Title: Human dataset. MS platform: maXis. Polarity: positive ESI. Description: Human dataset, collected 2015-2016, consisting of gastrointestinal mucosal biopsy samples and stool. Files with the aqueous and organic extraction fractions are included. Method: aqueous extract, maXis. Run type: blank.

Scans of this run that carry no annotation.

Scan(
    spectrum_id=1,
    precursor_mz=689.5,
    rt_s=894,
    mz=[689.5, 687.5, 687.8, 199.1, 133.1, 177.1, 686.5, 689.5, 687.6, 103.1, 141.2, 317.2, 687.1, 161.1, 603.4, 117.1, 188.1, 199.2, 280.2, 389.2, 403.2, 205.1, 102.1, 286.2, 124.1, 213.1, 219.2, 221.1],
    intensity=[100, 3, 3, 3, 3, 3, 2, 2, 2, 2, 2, 1, 1, 1, 1, 1, 1, 1, 1, 1, 1, 1, 1, 1, 1, 1, 1, 1]
)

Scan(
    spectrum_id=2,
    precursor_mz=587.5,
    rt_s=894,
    mz=[587.5, 584.5, 133.1, 316.2, 191.1, 585.5, 219.1, 141.2, 199.1, 585.4, 587.4, 240.2, 389.3, 584.8, 566.0, 460.3, 551.3, 564.4, 157.1, 192.1, 315.2, 176.1, 165.6, 197.1, 251.1, 361.2],
    intensity=[100, 6, 6, 5, 4, 4, 4, 4, 4, 3, 3, 3, 3, 3, 3, 3, 3, 3, 3, 3, 3, 3, 3, 3, 3, 3]
)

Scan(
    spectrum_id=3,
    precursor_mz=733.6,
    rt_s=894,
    mz=[733.6, 731.8, 141.2, 147.1, 445.3, 257.2, 117.1, 166.1, 124.1, 144.1, 301.2, 323.2, 177.1, 158.1, 133.1, 199.2, 250.2, 708.8, 103.1, 205.1, 159.1, 621.4, 201.2, 730.5, 490.8, 733.8, 221.2, 533.3],
    intensity=[100, 15, 14, 11, 10, 10, 9, 9, 8, 8, 8, 8, 7, 7, 7, 7, 7, 7, 7, 7, 7, 6, 6, 6, 6, 6, 6, 6]
)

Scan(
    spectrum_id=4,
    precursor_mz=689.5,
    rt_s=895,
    mz=[689.5, 687.8, 687.5, 686.5, 687.5, 141.2, 171.2, 177.1, 221.2, 117.1, 124.1, 133.1, 147.1, 686.5, 679.5, 644.8, 431.3, 331.2, 199.1, 301.2, 205.1, 134.1, 257.2, 373.2, 551.3, 158.1, 233.2, 450.3],
    intensity=[100, 18, 10, 8, 7, 6, 6, 5, 5, 5, 4, 4, 4, 4, 3, 3, 3, 3, 3, 3, 3, 3, 3, 3, 3, 3, 3, 3]
)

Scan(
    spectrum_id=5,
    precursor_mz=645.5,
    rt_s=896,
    mz=[645.5, 645.1, 645.4, 177.1, 643.8, 155.1, 645.8, 199.1, 166.1, 643.4, 133.1, 117.1, 141.2, 621.4, 301.2, 447.3, 257.2, 146.1, 229.2, 213.1, 642.4, 158.1, 403.2, 178.1, 642.5, 329.2, 643.9, 313.2],
    intensity=[100, 10, 4, 3, 3, 2, 2, 2, 2, 2, 2, 2, 1, 1, 1, 1, 1, 1, 1, 1, 1, 1, 1, 1, 1, 1, 1, 1]
)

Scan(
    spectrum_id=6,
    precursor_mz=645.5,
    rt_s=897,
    mz=[645.5, 643.4, 141.2, 645.4, 643.5, 117.1, 643.7, 642.5, 133.1, 624.1, 621.4, 227.1, 389.2, 645.7, 343.2, 563.3, 643.5, 642.4, 199.1, 250.2, 624.7, 420.2, 419.2, 289.2, 601.0],
    intensity=[100, 4, 3, 3, 3, 2, 2, 2, 2, 2, 2, 2, 2, 2, 2, 2, 2, 2, 2, 1, 1, 1, 1, 1, 1]
)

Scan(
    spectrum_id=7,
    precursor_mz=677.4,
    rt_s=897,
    mz=[677.4, 675.5, 133.1, 677.8, 205.1, 621.4, 141.2, 674.7, 177.1, 505.3, 243.2, 446.3, 198.1, 306.5, 147.1, 165.1, 199.1, 199.2, 151.1, 630.7, 663.4, 675.5, 677.3, 273.2, 613.9, 157.1, 673.8, 654.1],
    intensity=[100, 9, 7, 6, 5, 5, 4, 4, 4, 4, 4, 4, 4, 4, 4, 3, 3, 3, 3, 3, 3, 3, 3, 3, 3, 3, 3, 3]
)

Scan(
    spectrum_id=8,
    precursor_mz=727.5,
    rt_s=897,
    mz=[727.5, 727.8, 685.4, 141.2, 177.1, 686.4, 133.1, 279.2, 257.2, 431.2, 727.1, 316.2, 221.2, 403.2, 679.4, 727.7, 727.6, 724.5, 166.1, 127.1, 144.1, 303.2, 725.8, 175.1, 102.1, 301.2, 154.0, 725.5],
    intensity=[100, 42, 18, 13, 11, 11, 9, 6, 6, 6, 5, 5, 5, 5, 5, 5, 5, 5, 4, 4, 4, 4, 4, 4, 4, 4, 4, 4]
)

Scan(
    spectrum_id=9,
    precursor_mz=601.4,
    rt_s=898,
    mz=[601.4, 601.3, 601.5, 599.3, 133.1, 601.6, 117.1, 124.1, 599.5, 157.1, 146.1, 161.1, 599.1, 158.1, 188.1, 247.0, 431.2, 563.3, 331.2, 598.8, 168.1, 191.1, 171.2, 401.2, 138.9, 191.5, 586.3],
    intensity=[100, 7, 4, 3, 3, 2, 2, 2, 2, 2, 2, 2, 2, 2, 2, 2, 2, 1, 1, 1, 1, 1, 1, 1, 1, 1, 1]
)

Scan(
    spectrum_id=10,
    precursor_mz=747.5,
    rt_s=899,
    mz=[747.5, 745.7, 177.1, 744.4, 745.4, 747.4, 188.1, 747.7, 743.9, 124.1, 117.1, 199.1, 745.5, 419.2, 235.1, 744.9, 141.1, 144.1, 146.1, 147.1, 373.2, 250.1, 166.1, 317.1, 133.1, 243.1, 411.3, 583.3],
    intensity=[100, 8, 8, 7, 7, 6, 5, 5, 5, 4, 4, 4, 4, 4, 4, 4, 4, 4, 4, 3, 3, 3, 3, 3, 3, 3, 3, 3]
)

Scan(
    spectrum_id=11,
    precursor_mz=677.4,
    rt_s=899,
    mz=[677.4, 677.7, 675.4, 133.1, 141.1, 677.0, 199.1, 272.2, 551.3, 177.1, 102.1, 147.1, 155.1, 210.1, 117.1, 447.2, 373.2, 495.2, 103.1, 175.1, 199.2, 243.2, 563.3, 317.2, 375.2, 166.1, 250.2, 387.2],
    intensity=[100, 14, 13, 11, 11, 8, 7, 7, 6, 6, 6, 6, 6, 6, 5, 5, 5, 5, 5, 5, 5, 5, 5, 4, 4, 4, 4, 4]
)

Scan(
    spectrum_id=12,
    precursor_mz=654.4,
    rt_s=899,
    mz=[654.4, 199.1, 654.0, 124.1, 141.1, 177.1, 131.1, 373.2, 331.2, 215.2, 117.1, 652.4, 102.1, 205.1, 652.4, 155.6, 171.1, 387.2, 613.4, 147.1, 654.7, 199.2, 133.1, 273.1, 173.1, 317.2, 651.4, 323.2],
    intensity=[100, 13, 11, 8, 8, 8, 6, 6, 6, 6, 6, 6, 5, 5, 5, 5, 5, 5, 5, 5, 5, 5, 5, 4, 4, 4, 4, 4]
)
